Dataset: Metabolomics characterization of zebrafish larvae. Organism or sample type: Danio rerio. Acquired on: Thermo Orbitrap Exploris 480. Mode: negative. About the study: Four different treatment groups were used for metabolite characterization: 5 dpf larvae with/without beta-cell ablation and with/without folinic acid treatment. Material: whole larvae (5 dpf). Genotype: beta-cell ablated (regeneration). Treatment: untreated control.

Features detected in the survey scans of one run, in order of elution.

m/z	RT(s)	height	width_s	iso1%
372.106	373	9.6e4	3	-
276.091	373	9.3e4	4	-
316.080	373	8.9e4	3	-
196.029	373	8.5e4	3	-
333.634	373	7.5e4	4	-
175.061	373	7.1e4	6	-
266.070	373	6.6e4	8	-
150.994	373	6.2e4	3	-
418.137	373	5.9e4	16	-
403.162	373	4.5e5	4	20
287.125	373	3.1e5	4	16
95.025	373	3.0e5	28	-
137.036	373	3.0e5	4	-
446.014	373	2.8e5	4	-
198.035	373	2.7e5	6	-
216.999	373	2.7e5	4	-
147.030	373	2.5e5	5	-
167.079	373	2.4e5	4	-
154.044	373	2.3e5	5	-
342.060	373	2.2e5	3	-
305.018	373	2.0e5	4	-
174.077	373	1.8e5	5	-
316.043	373	1.7e5	3	-
282.084	373	1.6e5	5	-
236.035	373	1.6e5	3	-
237.055	373	1.3e5	4	-
231.099	373	1.2e5	4	-
171.066	373	9.6e4	6	-
74.025	373	9.2e4	6	-
301.056	373	8.5e4	3	-
322.060	373	7.0e4	3	-
223.028	373	5.9e4	4	-
203.076	373	5.8e4	6	-
86.523	373	5.8e4	3	-
369.178	374	6.2e5	4	18
693.186	374	5.3e5	3	29
328.045	374	5.0e5	5	-
163.061	374	3.9e5	4	-
102.020	374	3.7e5	5	-
116.035	374	3.5e5	5	-
75.009	374	3.2e5	5	-
529.128	374	3.1e5	3	-
168.981	374	2.8e5	5	-
278.070	374	2.8e5	7	-
169.081	374	2.4e5	4	-
290.034	374	2.2e5	4	-
156.006	374	2.2e5	5	-
391.139	374	1.8e5	5	-
159.030	374	1.8e5	5	-
455.131	374	1.7e5	4	-
209.012	374	1.7e5	6	-
187.073	374	1.7e5	4	-
144.006	374	1.7e5	4	-
153.086	374	1.5e5	7	-
538.116	374	1.5e5	4	-
316.069	374	1.4e5	5	-
176.056	374	1.3e5	3	-
214.029	374	1.3e5	4	-
702.259	374	1.3e5	3	-
314.056	374	1.0e5	3	-
414.077	374	9.0e4	5	-
175.098	374	8.9e4	3	-
159.066	374	8.0e4	6	-
261.109	374	7.9e4	3	-
393.136	374	7.8e4	4	-
267.073	374	7.8e4	4	-
403.088	374	7.1e4	5	-
363.177	374	7.1e4	5	-
161.009	374	6.5e4	13	-
112.015	374	6.0e4	13	-
185.022	374	5.9e4	7	-
183.029	375	5.2e5	5	-
215.104	375	4.1e5	5	-
217.083	375	3.7e5	5	-
538.202	375	3.1e5	3	-
387.053	375	2.7e5	3	-
171.030	375	2.6e5	5	-
300.193	375	2.5e5	4	-
165.005	375	2.4e5	5	-
211.001	375	2.3e5	4	-
96.020	375	2.2e5	4	-
154.966	375	2.1e5	4	-
216.018	375	1.7e5	4	-
77.016	375	1.6e5	4	-
293.081	375	1.6e5	5	-
365.071	375	1.5e5	3	-
544.128	375	1.5e5	3	47
370.120	375	1.3e5	5	-
250.019	375	1.1e5	4	-
171.041	375	1.0e5	3	-
163.025	375	1.0e5	8	-
414.236	375	9.6e4	4	-
144.067	375	8.4e4	5	-
506.262	375	8.2e4	3	-
625.359	375	8.1e4	7	-
397.245	375	7.9e4	3	-
446.097	375	7.5e4	3	-
319.101	375	7.0e4	5	-
304.138	375	6.8e4	4	-
169.014	375	6.8e4	7	-
132.030	375	6.6e4	9	-
318.062	375	6.6e4	5	-
314.209	375	6.3e4	4	-
179.056	375	2.6e5	5	-
167.061	375	1.9e5	4	-
199.072	375	1.8e5	4	-
178.026	375	1.8e5	8	-
340.224	375	1.4e5	5	-
180.082	375	1.3e5	8	-
142.051	375	1.2e5	3	-
225.088	375	1.2e5	5	-
194.049	375	1.1e5	3	-
189.040	375	1.1e5	7	-
242.078	375	1.1e5	5	-
302.212	375	1.0e5	5	-
317.231	375	9.3e4	3	-
264.035	375	8.7e4	3	-
265.119	375	8.0e4	4	-
196.073	375	7.6e4	3	-
98.025	375	7.6e4	6	-
154.062	375	7.4e4	8	-
180.067	375	6.4e4	12	-
429.091	375	6.3e4	5	-
364.089	375	5.9e4	6	-
247.112	376	2.3e5	4	-
134.036	376	1.3e5	7	-
482.254	376	1.2e5	12	58
192.051	376	1.2e5	5	-
166.013	376	7.7e4	3	-
327.074	376	7.2e4	7	-
296.087	376	6.7e4	5	-
588.143	376	6.6e4	5	-
236.059	376	6.1e4	7	-
158.939	376	6.1e4	18	-
114.936	376	5.9e4	14	-
259.013	377	4.3e5	9	-
343.123	377	4.1e5	5	-
261.028	377	3.0e5	5	-
317.126	377	2.5e5	3	-
279.135	377	2.3e5	3	-
221.093	377	2.1e5	5	-
250.058	377	1.5e5	5	-
119.026	377	1.3e5	3	-
286.177	377	1.3e5	7	-
474.236	377	1.2e5	3	-
326.054	377	1.0e5	3	-
762.943	377	9.0e4	3	-
330.203	377	8.9e4	6	-
151.056	377	8.0e4	3	-
338.073	377	6.3e4	3	-
162.023	377	6.3e4	18	-
185.003	377	6.1e4	3	-
395.114	377	6.0e4	4	-
371.230	377	5.8e4	4	-
266.114	377	5.8e4	3	-
306.040	377	5.7e4	3	-
244.015	377	4.5e5	4	-
85.029	377	3.9e5	7	-
111.009	377	3.3e5	10	-
251.104	377	2.8e5	7	-
199.038	377	2.6e5	5	-
180.053	377	2.3e5	11	-
385.246	377	2.1e5	4	24
245.971	377	9.7e4	3	-
481.748	377	8.1e4	14	-
342.119	377	8.1e4	4	-
350.109	377	7.4e4	5	-
261.125	377	7.2e4	3	-
265.138	377	6.3e4	3	-
720.897	378	6.2e5	4	71
215.140	378	3.9e5	4	13
134.049	378	1.9e5	4	-
257.078	378	1.7e5	3	-
292.130	378	1.6e5	4	24
304.034	378	1.5e5	13	-
316.188	378	1.1e5	5	-
734.913	378	1.0e5	3	68
108.029	378	8.5e4	8	-
788.523	378	7.1e4	46	-
224.023	378	6.8e4	3	-
106.986	378	5.9e4	52	-
242.034	379	3.9e5	5	10
227.961	379	3.9e5	5	-
320.062	379	1.9e5	5	-
728.895	379	1.4e5	5	119
865.579	379	1.2e5	48	-
388.091	379	1.0e5	6	-
162.893	379	9.0e4	28	-
227.168	379	7.0e4	3	-
279.060	379	6.4e4	3	-
332.062	379	5.6e4	3	-
123.037	379	3.1e5	5	-
272.057	379	2.2e5	5	-
200.024	379	1.8e5	4	-
210.104	379	1.5e5	3	-
195.060	379	1.2e5	5	-
177.050	379	8.0e4	7	-
253.110	379	7.6e4	3	-
326.209	379	7.3e4	7	-
302.052	379	7.2e4	5	-
255.009	379	6.5e4	10	-
159.894	379	5.9e4	22	-
405.104	380	4.0e5	14	22
308.138	380	2.2e5	3	-
136.892	380	1.7e5	14	-
339.075	380	1.5e5	14	-
229.083	380	1.3e5	5	-
290.115	380	8.5e4	5	-
249.091	380	8.3e4	3	-
256.109	380	7.8e4	5	-
160.043	380	7.7e4	7	-
203.056	381	6.4e5	16	-
134.895	381	4.6e5	14	-
247.094	381	4.2e5	5	-
373.078	381	3.4e5	16	18
252.074	381	2.9e5	10	-
287.052	381	2.0e5	5	-
344.040	381	1.7e5	14	-
160.893	381	6.1e4	19	-
73.030	381	5.9e4	16	-
312.193	381	5.9e4	4	-
387.134	381	3.8e5	5	19
441.081	381	3.2e5	11	19
887.450	381	1.6e5	7	103
357.086	381	1.1e5	14	-
401.183	381	1.0e5	5	-
341.055	381	9.0e4	16	-
146.926	381	6.5e4	35	-
737.899	381	5.6e4	5	85
305.081	382	2.8e5	7	19
161.046	382	2.6e5	13	-
264.051	382	1.4e5	8	-
197.022	382	1.1e5	5	-
278.115	382	1.0e5	4	-
527.144	382	8.0e4	8	-
130.931	382	6.6e4	47	-
260.104	383	5.5e5	5	13
119.026	383	3.9e5	8	-
206.094	383	1.6e5	8	-
271.023	383	1.1e5	12	-
281.115	383	7.5e4	4	-
103.022	383	3.6e5	7	-
325.060	383	2.3e5	14	-
231.135	384	5.0e5	9	-
189.020	384	2.1e5	11	-
319.097	384	1.4e5	9	-
283.068	384	8.6e4	6	-
75.036	384	7.4e4	9	-
261.041	384	6.7e4	10	-
297.090	385	2.9e5	5	-
281.029	385	8.2e4	9	-
221.958	386	1.1e5	10	-
235.109	386	1.1e5	4	-
178.991	386	7.5e4	14	-
219.955	386	6.2e4	11	-
201.125	386	4.8e5	5	13
304.138	386	6.6e4	5	-
236.953	386	6.5e4	12	-
232.138	386	5.7e4	8	-
203.067	387	4.5e5	5	9
116.929	387	4.1e5	7	-
280.086	387	2.6e5	6	-
194.906	387	1.1e5	12	-
287.037	387	8.9e4	11	-
223.028	388	1.4e5	6	-
223.001	388	1.1e5	32	-
173.057	388	1.0e5	6	-
123.902	388	3.3e5	28	-
180.082	388	5.7e4	5	-
187.072	389	5.7e5	9	9
196.090	389	2.2e5	9	18
300.135	389	1.9e5	16	24
223.798	389	1.3e5	7	17
244.130	389	1.2e5	10	-
175.014	389	1.2e5	5	-
221.801	389	9.1e4	7	-
214.833	389	7.6e4	10	-
212.835	389	7.4e4	6	-
275.075	389	7.0e4	7	-
377.036	389	6.8e4	10	-
132.868	390	5.1e5	5	-
134.865	390	3.6e5	5	-
115.004	390	3.0e5	12	-
274.950	390	2.2e5	10	-
136.863	390	1.4e5	7	-
114.936	390	6.0e4	14	-
242.991	390	5.9e4	12	-
276.079	390	4.7e5	7	10
228.009	390	7.1e4	10	-
346.089	391	6.2e5	5	13
271.087	391	1.0e5	6	-
209.989	391	9.0e4	10	-
291.945	391	7.4e4	8	-
313.060	392	5.1e5	17	-
281.095	392	3.9e5	9	-
99.009	392	2.4e5	36	-
295.049	392	2.3e5	10	-
125.900	392	1.8e5	35	-
103.015	392	1.3e5	35	-
229.997	392	8.3e4	19	-
127.897	392	6.5e4	16	-
312.076	392	5.6e4	7	-
351.057	392	8.5e4	8	-
211.002	392	8.1e4	11	-
280.093	392	6.7e4	5	-
226.012	393	2.3e5	11	12
196.048	393	6.1e4	7	-
142.999	394	4.3e5	10	8
210.983	394	3.7e5	10	12
133.016	394	3.5e5	6	-
271.106	394	2.3e5	7	-
376.122	394	1.7e5	11	-
217.119	394	1.6e5	7	-
758.208	394	7.7e4	4	-
301.092	394	7.4e4	5	-
290.945	394	5.0e5	10	-
254.015	394	2.2e5	13	-
151.039	394	1.8e5	6	-
218.030	394	1.5e5	6	-
160.044	394	1.4e5	6	-
258.071	394	1.1e5	6	-
236.005	394	8.8e4	10	-
294.064	394	7.7e4	7	-
502.157	395	5.3e5	5	29
387.113	395	3.9e5	5	24
121.027	395	6.3e4	4	-
355.162	396	2.3e5	5	14
152.124	396	1.1e5	8	-
144.923	396	5.8e4	18	-
188.972	396	5.7e4	19	-
123.902	396	4.2e5	12	-
111.009	396	1.1e5	8	-
210.088	397	3.2e5	9	11
233.093	397	9.9e4	7	-
159.030	398	7.2e4	12	-
304.034	398	1.4e5	7	-
273.109	399	3.8e5	6	11
139.026	399	3.3e5	12	-
154.026	399	1.2e5	6	-
304.067	399	1.0e5	8	-
290.020	399	8.7e4	7	-
285.085	399	7.2e4	10	-
400.115	399	7.1e4	5	-
216.114	399	6.1e4	6	-
240.871	399	6.0e4	24	-
415.123	400	3.5e5	6	24
299.071	400	2.0e5	7	-
271.070	400	1.5e5	6	-
357.082	400	1.2e5	7	16
204.080	400	1.1e5	5	-
171.030	400	1.1e5	15	-
173.057	400	1.1e5	8	-
429.154	400	7.3e4	5	-
88.004	400	5.0e5	21	-
344.040	400	1.8e5	7	-
183.029	400	8.0e4	8	-
407.173	400	7.4e4	5	-
473.165	401	5.4e5	5	17
127.001	401	2.4e5	20	-
237.076	401	1.6e5	7	-
419.118	401	1.3e5	6	-
462.151	401	1.3e5	5	20
216.998	401	1.1e5	7	-
441.100	401	8.7e4	7	-
318.082	401	7.1e4	9	-
167.002	401	7.0e4	7	-
173.004	401	6.5e4	15	-
231.077	401	6.2e4	5	-
235.076	401	6.0e4	8	-
274.053	401	5.8e4	9	-
147.045	402	5.0e5	8	-
243.068	402	2.6e5	6	-
159.066	402	2.1e5	6	-
219.015	402	1.8e5	14	-
495.147	402	1.6e5	5	-
272.056	402	1.5e5	7	-
164.062	402	1.4e5	7	-
173.082	402	1.3e5	6	-
225.057	402	9.3e4	6	-
358.119	402	9.2e4	8	-
386.120	402	9.0e4	7	-
202.044	402	8.8e4	14	-
294.038	402	8.6e4	9	-
390.144	402	7.4e4	5	-
93.009	402	6.0e5	31	-
116.929	402	3.3e5	15	-
172.070	402	2.8e5	7	-
164.079	402	2.0e5	6	-
103.015	402	1.9e5	39	-
232.059	402	1.7e5	7	15
190.081	402	1.2e5	7	-
248.060	402	1.0e5	6	-
302.107	402	9.0e4	7	-
98.079	402	5.7e4	5	-
423.140	402	5.6e4	5	-
260.060	404	2.5e5	7	-
146.046	404	2.4e5	5	-
152.060	404	1.0e5	5	-
417.139	404	9.1e4	4	-
192.067	404	8.7e4	7	-
